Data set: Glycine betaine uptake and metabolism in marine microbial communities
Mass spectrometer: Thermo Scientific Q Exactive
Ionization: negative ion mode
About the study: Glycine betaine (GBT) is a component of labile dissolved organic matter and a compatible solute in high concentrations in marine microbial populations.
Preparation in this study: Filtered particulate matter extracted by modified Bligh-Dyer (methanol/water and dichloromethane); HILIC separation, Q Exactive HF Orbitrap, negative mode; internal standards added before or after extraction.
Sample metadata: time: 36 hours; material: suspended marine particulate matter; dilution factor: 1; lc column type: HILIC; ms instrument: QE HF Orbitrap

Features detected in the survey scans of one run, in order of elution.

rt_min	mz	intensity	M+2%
2.98	133.051	3.3e5	-
2.98	131.035	3.1e5	-
2.98	147.067	3.1e5	-
2.98	150.066	2.9e5	-
2.98	148.051	2.9e5	-
2.98	61.004	2.5e5	-
2.98	124.051	2.5e5	-
2.98	122.035	2.3e5	-
2.98	162.066	1.9e5	-
2.98	138.066	1.8e5	-
2.98	95.024	1.7e5	-
2.98	97.040	1.3e5	-
2.98	157.012	8.6e4	-
3.00	61.027	3.1e5	-
3.00	112.984	1.3e5	-
3.00	156.942	8.6e4	-
3.00	334.896	8.0e4	-
3.01	76.969	1.5e5	-
3.03	111.055	2.1e5	-
3.03	311.169	1.4e5	-
3.04	171.102	1.4e5	-
3.06	188.939	2.7e5	-
3.06	123.901	1.8e5	-
3.06	105.935	1.1e5	-
3.06	141.000	9.5e4	-
3.11	140.009	1.4e5	-
3.11	166.957	1.2e5	-
3.12	88.003	1.0e5	-
3.15	146.024	9.8e4	-
3.17	60.957	3.5e5	-
3.17	72.008	1.3e5	-
3.19	120.056	3.3e5	-
3.19	110.035	1.7e5	-
3.19	99.019	1.4e5	-
3.25	228.035	2.2e5	-
3.25	117.018	1.2e5	-
3.25	185.082	1.0e5	-
3.26	334.896	1.2e5	-
3.28	65.013	4.0e5	-
3.28	136.051	3.2e5	-
3.28	124.051	1.9e5	-
3.28	114.018	1.4e5	-
3.28	122.035	1.4e5	-
3.28	61.017	1.3e5	-
3.28	107.024	1.2e5	-
3.28	111.019	1.1e5	-
3.31	61.027	3.3e5	-
3.31	112.998	1.3e5	-
3.31	118.926	1.0e5	-
3.31	140.965	9.7e4	-
3.34	133.991	2.0e5	-
3.34	178.902	1.1e5	-
3.36	141.000	1.0e5	-
3.37	60.957	2.9e5	-
3.39	90.970	9.9e4	-
3.42	150.066	2.3e5	-
3.42	186.078	2.0e5	-
3.42	159.067	1.9e5	-
3.44	166.957	1.1e5	-
3.44	99.019	1.1e5	-
3.45	325.184	1.3e5	-
3.45	72.008	1.1e5	-
3.47	65.013	3.5e5	-
3.47	125.035	2.9e5	-
3.47	68.013	2.0e5	-
3.47	311.169	1.6e5	-
3.47	177.077	1.3e5	-
3.48	191.035	1.2e5	-
3.53	162.959	3.3e5	-
3.53	100.039	1.0e5	-
3.55	92.049	1.3e5	-
3.55	169.052	1.1e5	-
3.55	138.019	1.0e5	-
3.58	334.897	9.6e4	-
3.59	336.327	1.5e5	-
3.61	163.062	2.9e5	-
3.61	110.035	1.7e5	-
3.63	80.916	1.1e5	-
3.64	112.998	1.5e5	-
3.64	239.140	1.2e5	-
3.67	65.013	2.4e5	-
3.67	61.017	1.9e5	-
3.67	189.077	9.6e4	-
3.67	214.077	8.9e4	-
3.69	60.978	2.7e5	-
3.69	227.201	1.3e5	-
3.72	159.067	1.4e5	-
3.72	166.957	9.5e4	-
3.75	61.006	1.6e5	-
3.75	61.010	1.4e5	-
3.75	246.930	1.2e5	-
3.77	63.999	1.7e5	-
3.77	102.055	7.4e4	-
3.78	61.006	1.3e5	-
3.78	154.086	1.1e5	-
3.80	228.029	1.9e5	-
3.80	68.013	1.3e5	-
3.82	110.975	4.2e5	-
3.85	82.953	3.3e5	-
3.86	84.950	1.3e5	-
3.88	129.091	1.3e5	-
3.88	334.896	1.2e5	-
3.89	205.159	3.1e5	-
3.91	82.040	6.0e5	-
3.91	92.024	5.0e5	-
3.91	134.035	3.8e5	-
3.91	68.013	3.5e5	-
3.91	136.051	3.2e5	-
3.91	131.035	2.7e5	-
3.91	133.051	2.6e5	-
3.91	107.024	2.1e5	-
3.91	159.067	2.1e5	-
3.93	228.025	2.1e5	-
3.93	115.039	1.3e5	-
3.93	141.000	1.2e5	-
3.93	103.998	1.0e5	-
3.93	96.008	9.5e4	-
3.96	130.040	4.0e5	-
3.96	171.067	3.2e5	-
3.96	90.970	1.7e5	-
3.97	61.027	3.5e5	-
4.02	221.082	9.8e4	-
4.05	117.018	1.0e5	-
4.07	325.184	1.3e5	-
4.10	186.006	3.2e5	-
4.10	140.965	9.4e4	-
4.15	87.044	3.2e5	-
4.15	81.045	2.4e5	-
4.15	137.035	2.4e5	-
4.15	85.028	2.3e5	-
4.15	99.019	1.8e5	-
4.15	92.049	1.6e5	-
4.15	74.023	1.2e5	-
4.15	93.045	9.0e4	-
4.16	145.051	4.9e5	-
4.16	82.029	4.7e5	-
4.16	111.055	4.0e5	-
4.16	86.024	3.6e5	-
4.16	123.055	3.3e5	-
4.16	105.045	3.1e5	-
4.16	124.051	2.1e5	-
4.16	163.062	1.8e5	-
4.16	111.019	1.7e5	-
4.16	63.999	1.7e5	-
4.16	107.024	1.4e5	-
4.16	175.062	1.3e5	-
4.18	61.017	2.2e5	-
4.18	357.062	1.7e5	-
4.18	90.970	9.9e4	-
4.19	227.201	1.4e5	-
4.21	100.039	1.3e5	-
4.27	171.102	1.2e5	-
4.29	103.998	1.1e5	-
4.30	112.998	1.2e5	-
4.32	146.024	1.9e5	-
4.32	294.904	1.6e5	-
4.33	61.027	3.4e5	-
4.33	60.978	2.0e5	-
4.33	87.008	1.6e5	-
4.33	112.984	1.1e5	-
4.35	82.040	6.1e5	-
4.35	92.024	5.9e5	-
4.35	120.056	4.6e5	-
4.35	121.051	4.6e5	-
4.35	134.035	4.5e5	-
4.35	148.051	4.4e5	-
4.35	171.067	4.3e5	-
4.35	130.040	3.8e5	-
4.35	136.051	3.7e5	-
4.35	99.019	3.7e5	-
4.35	111.055	3.4e5	-
4.35	147.067	2.1e5	-
4.35	159.067	2.1e5	-
4.35	96.008	1.3e5	-
4.37	246.930	1.2e5	-
4.40	325.185	1.0e5	-
4.40	182.996	9.4e4	-
4.41	90.970	1.4e5	-
4.44	210.059	2.1e5	-
4.44	336.327	1.4e5	-
4.49	166.957	1.2e5	-
4.51	141.000	1.0e5	-
4.52	100.039	1.6e5	-
4.54	60.947	4.1e5	-
4.54	211.882	1.0e5	-
4.55	145.051	5.6e5	-
4.55	131.035	4.9e5	-
4.55	171.067	4.7e5	-
4.55	130.040	4.6e5	-
4.55	121.051	4.2e5	-
4.55	147.067	3.3e5	-
4.55	133.051	3.3e5	-
4.55	159.067	2.7e5	-
4.55	186.078	2.7e5	-
4.55	162.066	1.9e5	-
4.55	193.050	1.6e5	-
4.55	112.984	1.0e5	-
4.60	82.040	6.0e5	-
4.60	163.062	3.2e5	-
4.60	99.019	2.6e5	-
